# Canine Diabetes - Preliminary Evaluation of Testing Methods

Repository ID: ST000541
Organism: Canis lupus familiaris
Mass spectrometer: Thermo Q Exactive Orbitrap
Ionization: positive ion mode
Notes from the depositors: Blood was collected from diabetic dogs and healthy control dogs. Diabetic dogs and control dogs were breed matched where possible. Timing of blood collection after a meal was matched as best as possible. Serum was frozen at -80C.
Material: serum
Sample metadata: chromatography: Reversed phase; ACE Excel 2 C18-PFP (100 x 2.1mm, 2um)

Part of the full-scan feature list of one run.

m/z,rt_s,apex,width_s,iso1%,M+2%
132.1016,652,1.1e7,2,7,-
176.0913,652,7.7e6,2,8,1
147.0675,652,2.8e6,3,1,3
269.1376,656,1.7e6,2,17,-
140.0679,657,1.8e6,13,5,-
512.3337,657,1.7e6,2,27,5
295.2259,657,1.6e6,2,21,2
331.2468,657,4.1e6,2,21,3
226.1269,657,1.8e6,2,23,-
353.2288,664,1.5e6,2,19,3
331.2468,664,5.9e6,2,20,3
226.1269,664,1.6e6,2,25,-
163.1114,668,7.5e6,2,12,-
228.1952,680,1.0e7,15,14,-
250.1770,680,8.0e6,14,14,1
261.1379,683,1.6e6,3,20,2
165.5416,685,1.0e7,2,15,-
145.0282,685,2.4e6,2,-,-
143.5466,685,1.8e6,2,-,-
210.0755,685,8.9e6,2,11,1
166.0859,685,9.5e7,2,10,1
120.0806,685,1.3e7,2,9,-
164.0704,685,3.3e6,2,10,-
279.0926,687,3.0e6,2,20,-
249.0863,687,7.4e7,2,13,2
205.0968,687,5.7e7,2,12,1
188.0702,687,1.7e7,2,12,1
327.1306,687,4.5e6,2,18,2
159.0914,687,2.8e6,2,11,-
231.0759,687,1.7e6,2,13,-
83.0604,687,2.0e7,5,5,-
305.1487,687,8.3e6,2,17,2
164.5337,687,3.2e6,3,16,-
130.0647,687,2.2e6,2,9,-
163.0520,687,2.0e6,3,17,-
185.0469,687,5.7e6,3,20,-
81.5204,690,7.5e6,80,-,-
279.1583,691,1.7e6,2,18,-
306.2628,696,4.6e6,3,18,2
90.5067,696,1.5e6,11,-,-
331.2468,699,4.7e6,4,19,3
274.2732,723,5.9e6,2,18,2
311.1843,730,1.8e6,2,19,2
90.5067,731,2.1e6,36,-,-
89.5066,750,1.5e6,6,-,-
393.2848,752,1.4e7,3,23,3
376.2582,752,9.8e6,3,24,3
398.2402,752,8.0e6,3,24,3
421.3161,752,1.7e6,3,-,-
468.3074,754,2.8e6,3,-,-
179.1062,756,1.5e6,3,12,-
89.5066,757,1.5e6,5,-,-
518.3231,759,2.3e6,2,29,6
89.5066,760,1.5e6,3,-,-
89.5066,762,1.5e6,2,-,-
89.5066,764,1.5e6,2,-,-
295.1895,766,6.3e6,2,19,2
89.5066,767,1.6e6,2,-,-
89.5065,768,1.5e6,1,-,-
263.1998,769,2.0e7,2,18,2
140.0679,770,1.5e6,6,-,-
494.3231,771,6.9e6,6,27,5
89.5066,771,1.6e6,2,-,-
89.5066,772,1.7e6,1,-,-
478.2919,773,1.8e6,2,25,6
502.2917,774,2.1e6,2,27,5
89.5066,775,1.6e6,2,-,-
299.2572,777,1.9e6,2,19,3
279.6463,778,2.4e6,3,29,-
288.6326,778,1.8e6,3,33,-
542.3207,778,1.6e6,3,30,-
520.3388,778,1.6e7,3,29,6
544.3386,779,1.3e7,2,32,6
291.6462,779,2.0e6,3,33,-
300.6326,779,1.5e6,3,32,-
478.2919,782,1.3e7,2,25,5
502.2918,782,6.8e6,2,27,9
482.3233,783,1.8e6,3,27,5
110.0201,784,1.4e7,99,-,-
89.5066,784,1.7e6,3,-,-
300.6325,786,3.0e6,3,31,-
568.3380,787,1.6e6,3,33,8
291.6460,787,3.0e6,4,33,-
544.3382,787,4.6e7,3,32,6
566.3202,787,1.7e6,3,31,-
520.3387,787,9.5e7,3,29,5
83.0603,787,2.8e7,4,5,-
542.3204,787,3.4e6,4,32,-
287.6326,787,2.8e6,4,-,-
279.6462,788,6.3e6,4,30,-
288.6326,788,5.7e6,4,31,-
289.6302,788,2.1e6,4,33,-
183.0801,791,2.4e6,3,15,-
89.5066,793,1.5e6,1,-,-
81.5204,794,2.9e6,7,-,-
89.5066,794,1.6e6,1,-,-
81.5204,796,2.8e6,5,-,-
89.5066,799,1.6e6,6,-,-
570.3540,800,4.7e6,3,33,7
496.3385,802,2.1e7,3,27,5
518.3205,802,1.7e6,3,29,-
297.1458,802,1.7e6,3,33,-
195.1011,803,2.0e7,2,12,1
89.5066,804,1.5e6,4,-,-
89.5066,805,1.5e6,1,-,-
454.2917,806,6.9e6,3,24,4
546.3540,808,3.7e6,3,31,7
81.5204,810,2.1e6,2,-,-
111.0387,812,2.7e6,8,-,-
288.1594,813,2.4e6,6,31,-
306.1510,813,2.2e6,4,32,-
496.3387,813,1.7e8,3,27,5
83.0603,813,3.0e7,5,5,-
991.6709,813,1.2e7,3,54,17
518.3202,813,6.0e6,4,27,-
317.6591,813,3.6e6,5,33,-
296.1458,813,2.5e6,5,-,-
297.1461,813,2.5e6,7,32,-
524.2983,813,2.0e6,4,54,-
522.3540,815,6.9e6,3,30,-
399.2495,815,5.0e6,2,21,-
480.3075,818,5.5e6,3,26,5
90.5258,819,1.9e6,45,-,-
81.5204,819,1.8e6,4,-,-
89.5066,819,1.5e6,5,-,-
81.5204,820,1.6e6,2,-,-
281.2467,822,2.6e6,2,19,-
299.2571,822,1.8e6,2,20,3
289.6403,824,3.8e6,5,-,-
280.6540,824,2.5e6,5,30,-
544.3359,825,2.6e6,6,30,-
522.3542,825,6.3e7,4,30,6
288.6403,825,2.0e6,4,30,-
290.6379,825,1.5e6,5,-,-
310.1535,825,2.4e6,4,-,-
572.3696,829,2.6e6,3,34,7
111.5217,830,4.1e6,17,-,-
81.5204,831,1.5e6,4,-,-
111.5217,831,4.2e6,1,-,-
111.5217,833,4.0e6,1,-,-
111.5217,835,4.0e6,2,-,-
303.2308,835,3.4e6,2,22,3
508.3750,837,1.7e6,5,31,-
111.5217,837,4.3e6,3,-,-
111.5217,840,4.3e6,5,-,-
111.5217,844,4.3e6,2,-,-
510.3542,845,5.1e6,4,28,5
221.1165,851,2.7e6,2,15,2
99.5122,851,2.3e6,62,-,-
111.5217,851,4.5e6,8,-,-
294.2054,851,1.9e6,2,19,3
235.1685,852,2.8e6,2,17,-
233.1892,857,1.6e6,2,18,-
218.1533,857,1.6e6,2,16,-
109.5218,858,5.6e6,62,-,-
111.5217,858,4.6e6,13,-,-
311.1614,867,2.0e6,4,-,-
524.3697,867,2.3e7,4,29,5
546.3516,867,1.6e6,4,-,-
482.3230,869,1.1e7,3,25,5
111.5217,872,4.7e6,7,-,-
524.3699,878,1.6e8,5,30,-
320.1665,878,2.2e6,5,-,-
547.3546,878,1.7e6,5,-,-
83.0603,878,3.1e7,7,5,-
526.3756,878,8.9e6,5,15,-
546.3514,878,5.5e6,6,-,-
331.6744,878,4.1e6,8,-,-
332.6723,878,1.8e6,8,-,-
552.3289,879,2.3e6,5,52,15
310.1614,879,1.5e6,8,-,-
311.1610,880,2.9e6,11,32,-
279.1582,883,4.6e6,2,18,2
149.0229,883,1.8e6,2,9,-
330.3354,885,3.1e6,4,21,3
111.5216,888,4.5e6,9,-,-
111.5217,889,4.6e6,2,-,-
424.3408,892,2.2e6,4,29,-
111.5217,893,4.7e6,3,-,-
111.5217,895,5.0e6,14,-,-
242.2835,896,2.7e8,5,18,1
111.5216,909,5.0e6,1,-,-
111.5217,913,4.8e6,5,-,-
111.5217,915,4.8e6,1,-,-
111.5217,922,4.9e6,11,-,-
279.2309,927,2.6e6,2,19,2
335.1504,928,1.9e6,3,20,37
111.5217,928,4.8e6,3,-,-
626.0872,930,2.4e6,2,30,36
111.5217,931,5.0e6,2,-,-
554.1745,940,1.5e6,3,51,37
434.2285,952,5.7e6,79,-,-
435.2313,955,1.6e6,79,-,-
111.5217,957,5.5e6,26,-,-
305.2465,958,5.5e6,2,22,3
361.1660,958,1.7e6,3,23,37
256.2626,959,2.5e6,3,18,-
426.3565,961,1.9e6,6,-,-
282.2782,965,6.1e6,3,18,2
111.5217,966,5.5e6,14,-,-
